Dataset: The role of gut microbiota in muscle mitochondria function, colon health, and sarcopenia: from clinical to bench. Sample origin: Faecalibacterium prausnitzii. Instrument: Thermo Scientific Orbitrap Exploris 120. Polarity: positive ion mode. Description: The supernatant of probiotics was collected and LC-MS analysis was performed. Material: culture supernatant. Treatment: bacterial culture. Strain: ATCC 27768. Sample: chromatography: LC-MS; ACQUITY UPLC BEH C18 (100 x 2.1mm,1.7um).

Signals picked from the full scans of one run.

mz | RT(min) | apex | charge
199.6 | 5.02 | 4.1e5 | -
398.2 | 5.02 | 2.8e5 | -
144.1 | 5.02 | 2.3e5 | -
286.7 | 5.02 | 2.1e5 | -
187.1 | 5.03 | 8.3e5 | -
333.2 | 5.03 | 5.7e5 | -
459.7 | 5.03 | 5.5e5 | -
208.1 | 5.03 | 3.6e5 | -
302.2 | 5.03 | 3.4e5 | -
460.2 | 5.03 | 2.6e5 | -
273.7 | 5.03 | 2.6e5 | -
405.7 | 5.03 | 2.1e5 | -
284.7 | 5.03 | 2.0e5 | -
221.6 | 5.04 | 1.4e6 | -
236.1 | 5.04 | 9.1e5 | -
233.6 | 5.04 | 5.9e5 | -
251.2 | 5.04 | 4.7e5 | -
298.7 | 5.04 | 3.3e5 | -
238.2 | 5.04 | 3.1e5 | -
382.7 | 5.04 | 2.9e5 | -
271.7 | 5.04 | 2.9e5 | -
330.2 | 5.04 | 1.9e5 | -
369.7 | 5.06 | 6.7e5 | -
228.2 | 5.06 | 2.5e5 | -
74.1 | 5.07 | 4.8e5 | -
300.2 | 5.07 | 2.1e5 | -
250.1 | 5.08 | 7.3e5 | -
179.6 | 5.08 | 6.2e5 | -
343.7 | 5.08 | 6.2e5 | -
128.1 | 5.08 | 4.8e5 | -
219.6 | 5.08 | 3.1e5 | -
461.3 | 5.08 | 2.9e5 | -
264.6 | 5.08 | 2.3e5 | -
277.7 | 5.09 | 3.1e5 | -
344.2 | 5.09 | 3.0e5 | -
146.1 | 5.09 | 2.8e5 | -
327.2 | 5.09 | 2.1e5 | -
222.1 | 5.10 | 7.6e5 | 1
244.1 | 5.10 | 4.4e5 | -
413.2 | 5.10 | 3.4e5 | -
222.6 | 5.10 | 3.2e5 | -
215.6 | 5.10 | 2.3e5 | -
443.3 | 5.10 | 2.3e5 | -
454.2 | 5.10 | 2.1e5 | -
150.1 | 5.10 | 2.1e5 | -
337.2 | 5.11 | 1.6e6 | 1
278.7 | 5.11 | 3.9e5 | -
195.1 | 5.11 | 2.0e5 | -
343.2 | 5.12 | 4.7e5 | -
229.1 | 5.12 | 4.0e5 | -
200.6 | 5.12 | 3.4e5 | -
369.2 | 5.13 | 2.6e6 | 1
249.2 | 5.13 | 6.9e5 | -
318.1 | 5.13 | 3.1e5 | -
233.1 | 5.16 | 9.4e5 | 1
313.7 | 5.16 | 6.2e5 | -
286.2 | 5.16 | 4.1e5 | 1
144.6 | 5.16 | 3.6e5 | -
362.7 | 5.16 | 2.8e5 | -
254.2 | 5.16 | 2.2e5 | -
302.2 | 5.17 | 1.8e6 | 1
313.2 | 5.17 | 1.6e6 | -
214.6 | 5.17 | 2.9e5 | -
280.1 | 5.17 | 2.3e5 | -
157.6 | 5.18 | 3.1e5 | -
329.2 | 5.18 | 2.5e5 | 1
104.1 | 5.18 | 2.2e5 | -
199.1 | 5.18 | 2.1e5 | -
156.1 | 5.19 | 1.7e6 | -
235.1 | 5.19 | 1.5e6 | -
120.1 | 5.19 | 2.6e5 | -
125.1 | 5.19 | 2.4e5 | -
110.1 | 5.19 | 2.0e5 | -
294.2 | 5.20 | 5.3e5 | -
276.1 | 5.20 | 2.2e5 | -
192.1 | 5.24 | 1.9e5 | -
214.0 | 5.26 | 5.6e5 | -
72.1 | 5.28 | 5.9e5 | -
188.2 | 5.42 | 3.1e5 | -
